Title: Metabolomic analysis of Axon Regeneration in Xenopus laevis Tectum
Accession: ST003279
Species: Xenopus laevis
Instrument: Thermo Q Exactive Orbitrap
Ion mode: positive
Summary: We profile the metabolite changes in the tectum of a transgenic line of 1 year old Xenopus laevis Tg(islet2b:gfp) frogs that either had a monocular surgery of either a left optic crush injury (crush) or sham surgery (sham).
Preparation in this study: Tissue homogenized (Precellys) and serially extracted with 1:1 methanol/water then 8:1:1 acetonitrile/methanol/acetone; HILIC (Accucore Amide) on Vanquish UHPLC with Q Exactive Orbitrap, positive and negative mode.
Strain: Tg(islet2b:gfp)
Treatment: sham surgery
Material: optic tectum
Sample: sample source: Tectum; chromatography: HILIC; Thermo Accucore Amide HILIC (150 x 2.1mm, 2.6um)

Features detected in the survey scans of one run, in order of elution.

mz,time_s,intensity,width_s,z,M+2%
172.9795,25,2.7e5,4,-,-
116.1435,25,2.6e5,5,-,-
773.4431,25,2.6e5,4,-,-
193.1810,25,2.5e5,4,-,-
188.1641,25,2.4e5,4,-,-
172.1692,25,2.4e5,4,-,-
313.3205,25,2.4e5,3,-,-
405.2601,25,2.3e5,5,-,-
564.3573,25,2.3e5,3,-,-
228.2317,25,2.3e5,3,-,-
174.1486,25,2.3e5,5,-,-
272.2941,25,2.3e5,4,-,-
71.0820,25,2.2e5,4,-,-
239.1482,25,2.2e5,3,-,-
669.4169,25,2.2e5,4,-,-
387.0864,25,2.2e5,4,-,-
400.3047,25,2.1e5,3,-,-
258.2785,25,2.1e5,4,-,-
434.2657,25,2.0e5,4,-,-
251.1848,25,2.0e5,4,-,-
136.1119,25,1.9e5,3,-,-
181.1332,25,1.9e5,4,-,-
155.1539,25,1.8e5,3,-,-
214.2161,25,1.8e5,4,-,-
242.2472,25,1.8e5,5,-,-
560.4144,25,1.8e5,4,-,-
425.2862,25,1.7e5,5,-,-
525.2873,25,1.7e5,4,-,-
271.2740,25,1.7e5,4,-,-
336.2736,25,1.7e5,4,-,-
90.0918,25,1.7e5,5,-,-
384.3460,25,1.7e5,6,-,-
428.3362,25,1.7e5,4,-,-
114.0663,25,1.6e5,4,-,-
120.0808,25,1.6e5,4,-,-
299.3052,25,1.6e5,4,-,-
130.1226,25,1.5e5,3,-,-
796.5403,25,1.5e5,4,-,-
222.1695,25,1.5e5,4,-,-
134.0962,25,1.5e5,5,-,-
85.0766,25,1.5e5,7,-,-
169.1332,25,1.5e5,3,-,-
391.1926,25,1.4e5,5,-,-
460.3104,25,1.4e5,4,-,-
747.4034,25,1.4e5,5,-,-
495.0894,25,1.4e5,4,-,-
608.3835,25,1.3e5,4,-,-
713.4428,25,1.3e5,5,-,-
226.9510,25,1.3e5,5,-,-
123.9714,25,1.2e5,7,-,-
115.1230,25,1.2e5,4,-,-
117.1023,25,1.2e5,7,-,-
230.2474,25,1.2e5,4,-,-
183.1620,25,1.2e5,4,-,-
376.3563,25,1.2e5,5,-,-
550.6273,25,1.1e5,4,-,-
200.2369,25,1.1e5,4,-,-
106.0865,25,1.1e5,4,-,-
570.4558,25,1.1e5,6,-,-
417.2080,25,1.1e5,7,-,-
474.2903,25,1.1e5,8,-,-
468.3882,25,1.0e5,8,-,-
82.0530,25,9.9e4,6,-,-
386.2372,25,9.8e4,10,-,-
97.0400,25,9.4e4,4,-,-
334.2862,25,9.3e4,6,-,-
438.3775,25,9.1e4,7,-,-
482.4038,25,9.1e4,4,-,-
526.4299,25,8.8e4,4,-,-
168.1510,25,8.5e4,9,-,-
512.4144,25,8.5e4,5,-,-
504.3361,25,8.2e4,4,-,-
157.1697,25,8.1e4,4,-,-
569.3126,25,8.0e4,6,-,-
286.2733,25,7.9e4,5,-,-
74.0967,29,9.6e5,6,-,-
88.1124,31,9.0e5,4,1,-
79.9901,31,7.4e5,4,-,-
279.0924,31,7.2e5,4,1,-
113.1073,31,6.4e5,4,1,-
352.1812,31,6.2e5,4,1,-
146.1171,31,6.2e5,3,1,-
333.3333,31,5.9e5,4,1,-
360.3612,31,5.1e5,4,-,-
282.3146,31,4.2e5,4,1,-
300.3250,31,4.2e5,4,1,-
342.3355,31,3.7e5,3,1,-
87.1001,31,3.7e5,4,-,-
118.1226,31,3.1e5,4,1,-
324.1501,31,2.9e5,4,-,-
203.1748,31,2.4e5,3,-,-
328.2318,31,2.0e5,4,-,-
346.3092,31,2.0e5,4,1,-
87.0920,31,1.7e5,4,-,-
69.0453,31,1.6e5,4,-,-
81.0451,31,1.6e5,4,-,-
208.1173,31,1.5e5,4,-,-
326.3770,31,1.5e5,4,-,-
340.3199,31,1.3e5,3,-,-
318.2781,31,1.2e5,4,-,-
320.2882,31,1.2e5,4,-,-
95.0606,31,1.2e5,4,-,-
337.1452,31,1.2e5,4,-,-
472.3618,31,1.2e5,4,-,-
240.1797,31,1.1e5,4,-,-
368.3511,31,1.1e5,3,1,-
132.1016,31,1.1e5,3,-,-
365.1559,31,1.1e5,4,-,-
587.2728,31,1.1e5,4,-,-
597.3381,31,1.1e5,4,-,-
631.2989,31,1.1e5,4,1,-
641.3638,31,1.1e5,4,1,-
553.3117,31,1.0e5,4,1,-
409.1820,31,1.0e5,3,-,-
506.3227,31,9.8e4,4,-,-
312.2886,31,9.6e4,4,-,-
144.9818,31,8.9e4,5,-,-
314.3042,31,8.7e4,4,-,-
321.1298,31,8.1e4,4,-,-
270.2782,31,7.9e4,4,-,-
296.2422,31,7.9e4,4,-,-
296.2937,31,7.8e4,3,-,-
115.1229,31,7.7e4,5,-,-
368.4239,31,7.6e4,4,-,-
453.2080,31,7.5e4,4,-,-
121.0161,31,7.5e4,4,-,-
483.2466,31,7.4e4,4,-,-
155.1440,31,7.4e4,4,-,-
313.3201,31,7.2e4,4,-,-
543.2467,31,7.2e4,3,1,-
97.0762,31,7.1e4,4,-,-
118.0862,32,2.3e5,4,-,-
217.1040,32,1.9e5,5,-,-
132.0029,32,1.5e5,4,-,-
153.1382,32,1.2e5,5,-,-
116.1069,32,1.0e5,4,-,-
509.2859,32,7.6e4,4,-,-
279.0923,36,1.0e6,4,1,-
352.1811,36,9.4e5,4,1,-
83.0608,36,7.6e5,4,1,-
324.1500,36,4.7e5,4,1,-
284.2057,36,2.8e5,4,1,-
240.1797,36,2.2e5,4,-,-
75.1002,36,2.1e5,4,-,-
203.1748,36,2.0e5,4,-,-
337.1451,36,1.8e5,4,-,-
472.3616,36,1.4e5,4,1,-
284.3385,36,1.3e5,8,-,-
296.2421,36,1.3e5,4,-,-
69.0453,36,1.3e5,4,-,-
506.3227,36,1.2e5,4,1,-
87.0920,36,1.1e5,4,-,-
336.2731,36,1.1e5,4,-,-
587.2726,36,1.1e5,4,-,-
462.2962,36,1.0e5,4,-,-
215.1247,36,9.5e4,4,-,-
314.3041,36,9.1e4,4,-,-
312.2885,36,9.0e4,4,-,-
321.1298,36,8.4e4,4,-,-
250.2005,36,8.4e4,5,-,-
283.3179,36,8.0e4,4,-,-
543.2466,36,7.8e4,4,-,-
119.1178,36,7.8e4,4,-,-
550.3486,36,7.7e4,4,-,-
428.3355,36,7.3e4,4,-,-
566.3440,42,1.1e6,4,1,30
300.2009,42,1.0e6,4,1,-
87.1002,42,1.0e6,4,-,-
168.1573,42,9.9e5,4,-,-
305.1562,42,9.8e5,4,1,-
620.4352,42,9.6e5,4,1,5
346.3095,42,9.5e5,4,1,-
610.3701,42,9.3e5,4,1,33
432.2791,42,9.2e5,4,1,-
353.1443,42,9.1e5,4,1,-
324.1503,42,8.8e5,4,1,-
125.1073,42,8.8e5,4,1,-
217.1042,42,8.3e5,4,1,-
203.1750,42,8.2e5,4,1,-
488.3569,42,8.2e5,4,1,-
654.3961,42,8.0e5,4,1,21
273.1665,42,7.9e5,4,1,-
261.1302,42,7.7e5,4,1,-
522.3179,42,7.3e5,4,1,33
664.4613,42,7.0e5,4,1,-
476.3053,42,6.8e5,4,1,-
349.1823,42,6.7e5,4,1,-
132.1017,42,6.6e5,4,-,-
118.0863,42,6.4e5,4,-,-
340.3201,42,6.3e5,4,1,-
228.2681,42,6.2e5,4,1,-
326.3772,42,5.9e5,4,1,-
698.4222,42,5.9e5,4,1,34
318.2784,42,5.6e5,4,1,-
328.2321,42,5.6e5,4,1,-
95.0607,42,5.5e5,5,-,-
368.3514,42,5.5e5,4,1,-
153.1383,42,5.5e5,4,-,-
144.9819,42,5.1e5,4,-,-
597.3386,42,5.1e5,4,1,-
553.3123,42,5.0e5,4,1,-
116.1070,42,4.9e5,4,-,-
631.2995,42,4.8e5,4,1,44
337.1454,42,4.7e5,4,1,-
69.0454,42,4.7e5,4,-,-
587.2734,42,4.7e5,4,1,30
130.1589,42,4.5e5,4,-,-
365.1563,42,4.5e5,4,1,-
277.1134,42,4.5e5,4,1,-
242.2836,42,4.5e5,4,1,-
81.0452,42,4.4e5,4,-,-
493.3122,42,4.4e5,4,1,-
708.4875,42,4.4e5,4,1,-
296.2940,42,4.1e5,4,1,-
208.1175,42,4.1e5,4,-,-
444.3308,42,4.0e5,4,1,-
321.1302,42,4.0e5,4,1,-
675.3258,42,3.9e5,4,1,30
393.2083,42,3.9e5,4,1,-
312.2888,42,3.8e5,4,1,-
270.2785,42,3.8e5,4,1,-
641.3647,42,3.7e5,4,1,-
123.0791,42,3.7e5,4,-,-
372.2582,42,3.6e5,4,1,-
478.2918,42,3.5e5,4,1,37
472.3621,42,3.5e5,4,1,-
314.3044,42,3.5e5,4,1,-
409.1824,42,3.4e5,4,1,-
527.2733,42,3.4e5,4,1,30
196.2056,42,3.4e5,4,-,-
155.1442,42,3.3e5,4,-,-
132.0030,42,3.2e5,4,-,-
520.3314,42,3.2e5,4,1,-
141.1383,42,3.1e5,4,-,-
313.1976,42,3.1e5,4,-,-
348.3251,42,3.1e5,4,1,-
453.2085,42,3.1e5,4,1,-
509.2864,42,3.1e5,4,-,-
742.4482,42,3.1e5,4,1,37
129.1385,42,2.9e5,4,-,-
366.2912,42,2.8e5,4,-,-
449.2862,42,2.7e5,4,1,-
100.1124,42,2.7e5,4,-,-
368.4241,42,2.7e5,4,1,-
685.3909,42,2.7e5,4,1,-
483.2472,42,2.7e5,4,-,-
240.1799,42,2.7e5,4,-,-
543.2473,42,2.7e5,4,-,-
308.2423,42,2.6e5,4,1,-
719.3517,42,2.6e5,4,-,-
537.3384,42,2.5e5,4,1,-
437.2345,42,2.5e5,4,1,-
338.2600,42,2.5e5,4,-,-
285.3273,42,2.4e5,4,-,-
212.1487,42,2.4e5,4,-,-
615.3254,42,2.4e5,4,-,-
516.3882,42,2.4e5,4,1,-
506.3232,42,2.4e5,4,1,32
331.2082,42,2.4e5,4,-,-
497.2346,42,2.4e5,4,-,-
371.0912,42,2.4e5,4,-,-
374.3407,42,2.3e5,4,-,-
119.1179,42,2.3e5,6,-,-
336.2735,42,2.3e5,4,-,-
277.1043,42,2.3e5,4,-,-
270.3147,42,2.3e5,4,-,-
146.9800,42,2.3e5,4,-,-
195.1223,42,2.3e5,4,-,-
571.2993,42,2.3e5,4,1,-
160.1329,42,2.2e5,4,-,-
356.3150,42,2.2e5,4,-,-
182.1899,42,2.2e5,4,-,-
91.0545,42,2.2e5,4,-,-
752.5137,42,2.2e5,4,1,-
786.4745,42,2.1e5,4,1,31
370.3671,42,2.1e5,4,-,-
581.3643,42,2.1e5,4,-,-
215.1249,42,2.1e5,4,-,-
87.0921,42,2.1e5,4,-,-
550.3491,42,2.0e5,4,1,33
302.2835,42,2.0e5,4,-,-
313.3203,42,1.9e5,4,1,-
312.3617,42,1.9e5,4,-,-
564.3573,42,1.9e5,4,-,-
251.1847,42,1.9e5,4,-,-
416.2842,42,1.9e5,4,-,-
763.3777,42,1.8e5,4,-,-
114.1278,42,1.8e5,4,-,-
330.3145,42,1.8e5,4,-,-
172.1692,42,1.8e5,4,-,-
188.1641,42,1.8e5,4,-,-
428.3359,42,1.7e5,4,-,-
255.1561,42,1.7e5,4,-,-
729.4171,42,1.7e5,4,-,-
625.3903,42,1.7e5,4,1,-
145.1333,42,1.7e5,4,-,-
560.4143,42,1.7e5,4,-,-
239.1482,42,1.6e5,4,-,-
127.1229,42,1.6e5,4,-,-
228.2316,42,1.6e5,4,-,-
121.9744,42,1.6e5,4,-,-
202.1797,42,1.6e5,4,-,-
462.2970,42,1.5e5,4,-,-
158.1536,42,1.5e5,4,-,-
254.2836,42,1.5e5,4,-,-
258.2785,42,1.5e5,4,-,-
434.2657,42,1.5e5,4,-,-
541.2607,42,1.4e5,4,-,-
71.0820,42,1.4e5,4,-,-
296.2425,42,1.4e5,4,-,-
400.3048,42,1.4e5,4,-,-
186.1849,42,1.4e5,5,-,-
97.0763,42,1.4e5,4,-,-
148.0965,42,1.4e5,7,-,-
481.2606,42,1.4e5,4,-,-
659.3515,42,1.4e5,4,-,-
271.2738,42,1.4e5,4,-,-
122.0964,42,1.4e5,5,-,-
465.2605,42,1.4e5,4,-,-
90.9770,42,1.4e5,4,-,-
299.3054,42,1.4e5,4,-,-
145.1696,42,1.4e5,6,-,-
285.2895,42,1.4e5,4,-,-
272.2940,42,1.3e5,4,-,-
94.0655,42,1.3e5,3,-,-
144.1380,42,1.3e5,4,-,-
499.2209,42,1.3e5,4,-,-
155.1539,42,1.3e5,4,-,-
387.0861,42,1.3e5,4,-,-
703.3778,42,1.2e5,4,1,-
150.1275,42,1.2e5,4,-,-
169.1696,42,1.2e5,4,-,-
280.2992,42,1.2e5,4,-,-
214.2161,42,1.2e5,5,-,-
101.1076,42,1.2e5,4,-,-
81.9883,42,1.2e5,5,-,-
460.3103,42,1.2e5,4,-,-
121.0162,42,1.2e5,4,-,-
594.3752,42,1.2e5,4,1,-
773.4430,42,1.2e5,5,-,-
414.3357,42,1.2e5,4,-,-
405.2599,42,1.1e5,4,-,-
268.2110,42,1.1e5,4,-,-
108.0809,42,1.1e5,5,-,-
174.1485,42,1.1e5,4,-,-
389.1766,42,1.1e5,4,-,-
148.1329,42,1.1e5,5,-,-
205.1906,42,1.1e5,5,-,-
608.3836,42,1.1e5,4,-,-
193.1809,42,1.1e5,7,-,-
439.2209,42,1.1e5,4,-,-
390.3355,42,1.1e5,7,-,-
328.3200,42,1.0e5,4,-,-
713.4428,42,1.0e5,4,-,-
340.3566,42,1.0e5,4,-,-
425.2861,42,9.9e4,4,-,-
669.4164,42,9.9e4,4,-,-
277.0771,42,9.4e4,7,-,-
183.1489,42,9.4e4,4,-,-
222.1695,42,9.4e4,4,-,-
326.2528,42,9.3e4,4,-,-
525.2868,42,9.2e4,4,-,-
173.0781,42,9.2e4,4,-,-
368.2883,42,9.2e4,4,-,-
340.3930,42,9.0e4,5,-,-
280.1902,42,8.9e4,4,-,-
417.2078,42,8.9e4,4,-,-
134.0961,42,8.7e4,6,-,-
120.0808,42,8.7e4,4,-,-
82.0530,42,8.7e4,4,-,-
165.1383,42,8.6e4,4,-,-
545.2441,42,8.5e4,6,-,-
604.4402,42,8.5e4,4,1,-
285.2097,42,8.4e4,4,-,-
242.2472,42,8.4e4,9,-,-
796.5391,42,8.3e4,4,-,-
479.0946,42,8.3e4,5,-,-
181.1332,42,8.2e4,6,-,-
136.1119,42,8.2e4,5,-,-
721.3475,42,8.2e4,8,-,-
340.2571,42,8.1e4,5,-,-
495.0890,42,8.1e4,4,-,-
117.1022,42,8.1e4,4,-,-
90.0917,42,7.9e4,5,-,-
276.2682,42,7.9e4,4,-,-
405.0523,42,7.8e4,4,-,-
830.5001,42,7.7e4,4,1,-
114.0663,42,7.7e4,4,-,-
250.2007,42,7.5e4,4,-,-
226.9510,42,7.4e4,4,-,-
638.4009,42,7.3e4,4,-,-
156.0417,42,7.3e4,4,-,-
91.0536,42,7.3e4,7,-,-
106.0653,42,7.2e4,23,-,-
205.0789,45,6.1e5,4,-,-
432.2366,45,3.4e5,4,1,-
398.2402,45,1.1e5,4,-,-
299.1202,45,1.1e5,4,-,-
473.2633,45,9.8e4,4,-,-
105.0426,46,6.6e5,6,-,-
